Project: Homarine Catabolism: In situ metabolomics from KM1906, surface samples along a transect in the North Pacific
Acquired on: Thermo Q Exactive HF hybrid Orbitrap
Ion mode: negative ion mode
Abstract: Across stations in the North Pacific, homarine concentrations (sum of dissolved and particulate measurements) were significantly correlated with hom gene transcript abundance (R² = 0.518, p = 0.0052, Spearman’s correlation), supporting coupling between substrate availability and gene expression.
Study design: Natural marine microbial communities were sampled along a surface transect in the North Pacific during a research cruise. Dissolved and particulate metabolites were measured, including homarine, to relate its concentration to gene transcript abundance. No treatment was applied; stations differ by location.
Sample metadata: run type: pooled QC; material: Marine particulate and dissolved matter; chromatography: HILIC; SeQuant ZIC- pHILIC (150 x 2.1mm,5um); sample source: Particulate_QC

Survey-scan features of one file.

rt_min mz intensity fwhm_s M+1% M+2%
3.66 93.016 6.3e4 6 - -
3.66 265.157 5.8e4 9 - -
3.68 84.950 1.8e5 11 - -
3.68 110.957 9.1e4 15 - -
3.68 168.059 6.1e4 23 - -
3.71 107.035 2.7e5 5 - -
3.71 65.013 9.0e4 6 - -
3.71 68.013 8.3e4 25 - -
3.71 95.024 7.3e4 11 - -
3.71 94.029 6.3e4 7 - -
3.72 167.057 1.3e5 17 - -
3.72 123.901 1.1e5 42 - -
3.72 173.081 6.7e4 24 - -
3.75 61.017 1.2e5 12 - -
3.75 288.157 9.0e4 23 - -
3.75 138.940 6.6e4 9 - -
3.77 87.008 2.0e5 30 - -
3.77 194.076 1.5e5 39 - -
3.77 265.148 7.9e4 78 - -
3.78 107.035 3.1e5 4 - -
3.78 111.019 2.6e5 18 - -
3.78 132.056 2.4e5 4 - -
3.78 120.056 1.1e5 16 - -
3.78 140.009 8.4e4 30 - -
3.78 105.045 7.8e4 12 - -
3.78 130.040 7.7e4 7 - -
3.78 163.062 6.5e4 8 - -
3.78 396.865 6.1e4 6 - -
3.78 111.055 5.9e4 6 - -
3.78 251.104 5.7e4 6 - -
3.80 211.912 1.1e5 11 - -
3.80 358.881 5.4e4 16 - -
3.82 61.017 2.7e5 6 - -
3.82 212.235 1.3e5 10 - -
3.82 298.914 8.3e4 47 - -
3.83 258.146 1.8e5 38 - -
3.83 128.034 6.4e4 54 - -
3.85 113.023 6.6e4 31 - -
3.85 80.916 5.7e4 7 - -
3.88 357.062 9.9e4 36 - -
3.88 219.175 7.0e4 7 - -
3.88 99.044 6.2e4 25 - -
3.88 100.039 5.9e4 37 - -
3.89 204.052 5.6e4 17 - -
3.91 152.038 9.0e4 5 - -
3.91 192.052 8.7e4 29 - -
3.91 227.062 6.7e4 7 - -
3.92 61.001 1.8e5 6 - -
3.94 215.083 6.1e4 13 - -
3.94 165.040 5.2e4 10 - -
3.95 95.975 1.5e5 121 - -
3.95 178.026 7.7e4 19 - -
3.97 265.157 6.7e4 25 - -
3.97 164.034 6.1e4 27 - -
3.98 115.039 2.4e5 62 - -
4.00 143.107 3.0e5 245 - -
4.00 129.091 1.5e5 14 - -
4.00 358.881 7.1e4 14 - -
4.01 114.935 2.6e5 4 - -
4.01 164.001 1.1e5 30 - -
4.01 168.059 5.2e4 9 - -
4.03 141.937 8.5e4 19 - -
4.05 241.217 1.0e5 14 - -
4.05 146.024 8.4e4 18 - -
4.06 109.941 1.8e5 34 - -
4.06 132.056 1.8e5 9 - -
4.06 171.066 1.0e5 4 - -
4.06 145.051 7.1e4 12 - -
4.06 137.986 5.7e4 7 - -
4.06 74.990 5.5e4 7 - -
4.08 61.017 1.1e5 8 - -
4.08 134.972 5.9e4 41 - -
4.09 249.098 1.3e5 69 - -
4.11 68.013 1.0e5 5 - -
4.11 95.024 6.3e4 7 - -
4.11 114.019 5.7e4 7 - -
4.14 61.001 2.1e5 5 - -
4.14 474.286 9.3e4 79 - -
4.14 283.630 6.0e4 56 - -
4.17 168.033 2.3e5 25 - -
4.17 411.090 6.3e4 13 - -
4.18 182.996 1.5e5 19 - -
4.18 112.998 6.5e4 22 - -
4.18 165.018 5.8e4 18 - -
4.20 135.035 8.6e4 30 - -
4.20 185.003 6.6e4 6 - -
4.22 68.013 9.3e4 11 - -
4.22 100.039 6.1e4 18 - -
4.22 215.082 5.4e4 6 - -
4.23 261.096 3.6e5 36 - -
4.26 113.023 7.1e4 16 - -
4.28 212.131 1.3e5 27 - -
4.28 130.040 9.0e4 13 - -
4.32 228.070 6.8e4 37 - -
4.32 103.039 5.5e4 8 - -
4.34 118.040 8.6e4 9 - -
4.34 201.113 8.0e4 133 - -
4.34 157.086 6.5e4 10 - -
4.34 63.961 6.1e4 56 - -
4.37 114.935 2.0e5 6 - -
